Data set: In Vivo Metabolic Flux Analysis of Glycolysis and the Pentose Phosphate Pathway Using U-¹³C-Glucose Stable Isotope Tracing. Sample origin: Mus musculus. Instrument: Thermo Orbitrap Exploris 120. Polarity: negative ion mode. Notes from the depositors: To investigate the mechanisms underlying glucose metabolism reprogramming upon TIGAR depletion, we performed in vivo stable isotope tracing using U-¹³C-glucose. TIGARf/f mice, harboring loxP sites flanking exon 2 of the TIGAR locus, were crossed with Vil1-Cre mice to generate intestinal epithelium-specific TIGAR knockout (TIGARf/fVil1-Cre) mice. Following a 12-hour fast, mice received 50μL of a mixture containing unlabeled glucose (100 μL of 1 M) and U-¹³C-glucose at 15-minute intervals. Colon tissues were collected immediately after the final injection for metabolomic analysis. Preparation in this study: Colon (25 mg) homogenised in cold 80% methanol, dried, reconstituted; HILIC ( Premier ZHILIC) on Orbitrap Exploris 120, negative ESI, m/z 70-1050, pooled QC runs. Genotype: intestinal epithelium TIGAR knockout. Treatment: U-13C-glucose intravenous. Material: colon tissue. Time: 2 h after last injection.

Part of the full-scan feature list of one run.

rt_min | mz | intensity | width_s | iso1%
6.61 | 115.004 | 5.3e5 | 6 | -
6.61 | 254.078 | 4.5e5 | 4 | 18
6.61 | 201.071 | 4.0e5 | 5 | -
6.61 | 307.070 | 3.3e5 | 3 | 44
6.61 | 335.024 | 2.9e5 | 4 | -
6.61 | 427.054 | 2.4e5 | 3 | -
6.61 | 361.996 | 1.2e6 | 5 | 12
6.61 | 158.939 | 9.5e5 | 8 | -
6.61 | 175.018 | 3.9e5 | 3 | -
6.61 | 649.101 | 3.5e5 | 5 | 28
6.61 | 296.063 | 2.9e5 | 4 | 29
6.61 | 287.994 | 2.2e5 | 4 | -
6.62 | 613.139 | 1.3e6 | 4 | -
6.62 | 85.029 | 5.0e5 | 6 | -
6.62 | 538.022 | 3.6e5 | 5 | -
6.62 | 403.986 | 3.5e5 | 3 | 22
6.62 | 232.954 | 3.3e5 | 4 | -
6.62 | 1004.600 | 2.9e5 | 4 | 49
6.62 | 174.013 | 2.6e5 | 5 | -
6.62 | 74.230 | 2.6e5 | 6 | -
6.62 | 634.130 | 2.5e5 | 5 | 39
6.62 | 165.040 | 2.5e5 | 4 | -
6.62 | 561.169 | 2.2e5 | 5 | -
6.63 | 585.047 | 1.7e6 | 3 | 22
6.63 | 112.012 | 1.4e6 | 2 | -
6.63 | 89.024 | 8.7e5 | 6 | -
6.63 | 581.034 | 1.9e6 | 3 | -
6.63 | 402.995 | 1.2e6 | 3 | 14
6.63 | 179.056 | 3.1e5 | 3 | -
6.64 | 584.044 | 8.9e5 | 3 | -
6.64 | 690.045 | 2.5e5 | 8 | -
6.64 | 696.023 | 2.8e5 | 2 | -
6.64 | 112.052 | 8.3e5 | 10 | -
6.64 | 134.895 | 6.7e5 | 2 | -
6.65 | 133.014 | 8.2e5 | 5 | -
6.65 | 785.002 | 2.2e5 | 4 | -
6.66 | 192.911 | 3.3e5 | 2 | -
6.66 | 114.934 | 2.3e5 | 2 | -
6.67 | 89.024 | 7.0e5 | 3 | -
6.67 | 176.895 | 3.4e5 | 3 | -
6.68 | 195.906 | 1.1e6 | 3 | -
6.68 | 192.911 | 4.1e5 | 1 | -
6.69 | 168.989 | 5.2e5 | 3 | -
6.70 | 192.911 | 4.4e5 | 1 | -
6.71 | 89.024 | 6.0e5 | 1 | -
6.72 | 195.906 | 1.3e6 | 3 | -
6.72 | 176.895 | 4.0e5 | 5 | -
6.74 | 195.906 | 1.3e6 | 2 | -
6.75 | 89.024 | 7.3e5 | 4 | -
6.75 | 179.056 | 2.4e5 | 2 | -
6.78 | 195.906 | 1.4e6 | 1 | -
6.78 | 191.984 | 6.8e5 | 12 | -
6.78 | 114.934 | 4.0e5 | 9 | -
6.79 | 134.895 | 7.2e5 | 2 | -
6.79 | 190.986 | 2.7e5 | 12 | -
6.79 | 117.929 | 9.4e5 | 12 | -
6.80 | 112.052 | 7.3e5 | 2 | -
6.80 | 168.989 | 5.1e5 | 7 | -
6.80 | 158.939 | 5.0e5 | 3 | -
6.80 | 176.895 | 4.1e5 | 4 | -
6.81 | 192.911 | 4.7e5 | 6 | -
6.81 | 118.927 | 2.5e5 | 5 | -
6.82 | 179.056 | 2.5e5 | 9 | -
6.85 | 411.936 | 2.7e5 | 86 | -
6.86 | 195.906 | 1.4e6 | 5 | -
6.86 | 192.911 | 4.9e5 | 3 | -
6.86 | 112.937 | 3.3e5 | 2 | -
6.86 | 112.052 | 8.1e5 | 25 | -
6.86 | 168.989 | 5.3e5 | 3 | -
6.87 | 190.986 | 2.9e5 | 6 | -
6.88 | 191.020 | 2.6e5 | 1 | -
6.88 | 191.984 | 7.5e5 | 5 | -
6.88 | 158.939 | 5.3e5 | 5 | -
6.89 | 195.906 | 1.4e6 | 3 | -
6.89 | 176.895 | 4.1e5 | 3 | -
6.90 | 118.927 | 2.8e5 | 6 | -
6.90 | 133.014 | 2.8e5 | 2 | -
6.90 | 191.020 | 2.4e5 | 12 | -
6.92 | 173.104 | 3.2e5 | 3 | -
6.92 | 195.906 | 1.3e6 | 2 | -
6.92 | 239.871 | 2.5e5 | 21 | -
6.92 | 141.017 | 7.5e5 | 16 | -
6.92 | 236.977 | 4.3e5 | 112 | -
6.92 | 133.014 | 2.7e5 | 4 | -
6.93 | 192.911 | 4.8e5 | 5 | -
6.94 | 191.984 | 7.6e5 | 2 | -
6.95 | 118.927 | 2.7e5 | 5 | -
6.96 | 236.971 | 1.9e6 | 116 | -
6.97 | 117.929 | 9.7e5 | 9 | -
6.97 | 168.989 | 5.7e5 | 8 | -
6.97 | 192.911 | 4.8e5 | 1 | -
6.97 | 176.895 | 4.0e5 | 4 | -
6.97 | 179.056 | 2.5e5 | 17 | -
6.98 | 99.926 | 2.2e5 | 17 | -
6.99 | 195.906 | 1.4e6 | 4 | -
6.99 | 89.024 | 6.2e5 | 4 | -
6.99 | 158.939 | 5.8e5 | 4 | -
6.99 | 192.911 | 4.7e5 | 1 | -
6.99 | 218.958 | 2.8e5 | 27 | -
7.01 | 192.911 | 4.8e5 | 1 | -
7.01 | 195.906 | 1.3e6 | 4 | -
7.01 | 190.986 | 3.1e5 | 6 | -
7.01 | 118.927 | 2.8e5 | 4 | -
7.02 | 133.014 | 2.3e5 | 27 | -
7.03 | 158.939 | 5.4e5 | 1 | -
7.04 | 192.911 | 4.4e5 | 2 | -
7.04 | 78.959 | 3.0e5 | 17 | -
7.04 | 176.895 | 4.1e5 | 3 | -
7.05 | 168.989 | 5.5e5 | 6 | -
7.05 | 191.984 | 7.3e5 | 39 | -
7.05 | 89.024 | 6.1e5 | 4 | -
7.05 | 134.047 | 3.0e5 | 10 | -
7.06 | 268.944 | 2.1e5 | 6 | -
7.06 | 538.895 | 2.4e5 | 8 | 13
7.07 | 176.895 | 4.3e5 | 4 | -
7.07 | 481.977 | 3.5e5 | 7 | 14
7.08 | 195.906 | 1.3e6 | 7 | -
7.08 | 158.939 | 6.1e5 | 4 | -
7.09 | 190.986 | 3.3e5 | 4 | -
7.10 | 89.024 | 6.1e5 | 4 | -
7.10 | 136.892 | 2.8e5 | 16 | -
7.11 | 239.871 | 4.3e5 | 19 | -
7.13 | 240.871 | 1.2e6 | 27 | -
7.13 | 237.871 | 7.6e5 | 21 | -
7.13 | 242.873 | 4.5e5 | 23 | -
7.13 | 236.870 | 4.4e5 | 20 | -
7.13 | 192.911 | 4.2e5 | 1 | -
7.15 | 238.870 | 8.3e5 | 22 | 2
7.15 | 158.939 | 5.8e5 | 3 | 4
7.15 | 192.911 | 4.3e5 | 1 | -
7.15 | 338.795 | 2.6e5 | 14 | -
7.15 | 234.872 | 6.8e5 | 22 | -
7.15 | 176.895 | 3.7e5 | 1 | -
7.15 | 337.796 | 2.1e5 | 21 | -
7.15 | 162.893 | 2.7e5 | 17 | -
7.16 | 89.024 | 5.6e5 | 2 | -
7.17 | 340.796 | 3.2e5 | 19 | -
7.17 | 158.939 | 6.7e5 | 3 | -
7.18 | 176.895 | 3.8e5 | 3 | -
7.19 | 369.925 | 3.8e5 | 114 | -
7.19 | 168.989 | 5.7e5 | 5 | -
7.20 | 195.906 | 1.2e6 | 2 | -
7.20 | 134.047 | 3.0e5 | 6 | -
7.20 | 118.927 | 2.5e5 | 5 | -
7.20 | 192.911 | 4.7e5 | 4 | -
7.22 | 370.923 | 4.6e5 | 106 | -
7.23 | 192.911 | 4.4e5 | 2 | -
7.24 | 118.927 | 2.6e5 | 2 | -
7.24 | 179.056 | 2.3e5 | 3 | 10
7.24 | 141.017 | 7.4e5 | 5 | -
7.24 | 168.989 | 6.1e5 | 7 | -
7.24 | 190.986 | 3.0e5 | 9 | -
7.25 | 117.929 | 1.1e6 | 1 | -
7.25 | 136.892 | 2.6e5 | 1 | -
7.25 | 176.895 | 4.3e5 | 3 | -
7.26 | 89.024 | 5.6e5 | 2 | -
7.27 | 192.911 | 4.8e5 | 2 | -
7.28 | 304.979 | 2.7e5 | 128 | -
7.29 | 112.052 | 7.7e5 | 5 | -
7.29 | 89.024 | 5.5e5 | 2 | -
7.29 | 114.934 | 5.2e5 | 28 | -
7.29 | 176.895 | 4.5e5 | 2 | -
7.30 | 195.906 | 1.5e6 | 6 | -
7.30 | 89.024 | 6.0e5 | 3 | -
7.30 | 322.058 | 3.5e5 | 16 | -
7.30 | 211.929 | 2.3e5 | 8 | -
7.31 | 145.098 | 4.5e5 | 5 | -
7.32 | 236.953 | 3.0e5 | 66 | -
7.32 | 192.911 | 5.3e5 | 4 | -
7.33 | 176.895 | 4.6e5 | 4 | -
7.33 | 99.926 | 2.5e5 | 20 | -
7.34 | 196.903 | 2.3e5 | 63 | -
7.34 | 195.906 | 1.5e6 | 5 | -
7.34 | 134.047 | 3.3e5 | 9 | -
7.35 | 192.911 | 5.4e5 | 5 | -
7.35 | 179.056 | 2.4e5 | 54 | -
7.36 | 117.929 | 1.2e6 | 13 | -
7.36 | 112.052 | 7.0e5 | 3 | -
7.36 | 168.989 | 6.6e5 | 8 | -
7.38 | 145.098 | 5.5e5 | 5 | -
7.38 | 134.895 | 8.0e5 | 2 | -
7.38 | 89.024 | 5.3e5 | 1 | -
7.39 | 158.939 | 7.6e5 | 15 | -
7.40 | 141.017 | 7.7e5 | 12 | -
7.40 | 89.024 | 5.7e5 | 2 | -
7.42 | 176.895 | 4.4e5 | 7 | -
7.44 | 118.927 | 3.1e5 | 7 | -
7.46 | 192.911 | 4.5e5 | 6 | -
7.46 | 134.047 | 2.8e5 | 3 | 11
7.47 | 118.927 | 3.5e5 | 5 | -
7.49 | 112.052 | 7.9e5 | 9 | -
7.49 | 134.047 | 2.4e5 | 1 | -
7.50 | 98.949 | 2.9e5 | 9 | -
7.50 | 190.986 | 3.3e5 | 15 | -
7.54 | 192.911 | 4.1e5 | 2 | -
7.54 | 190.986 | 3.2e5 | 20 | -
7.54 | 158.939 | 8.4e5 | 8 | -
7.54 | 141.017 | 7.2e5 | 5 | -
7.56 | 118.927 | 3.1e5 | 7 | -
7.57 | 134.895 | 8.3e5 | 1 | -
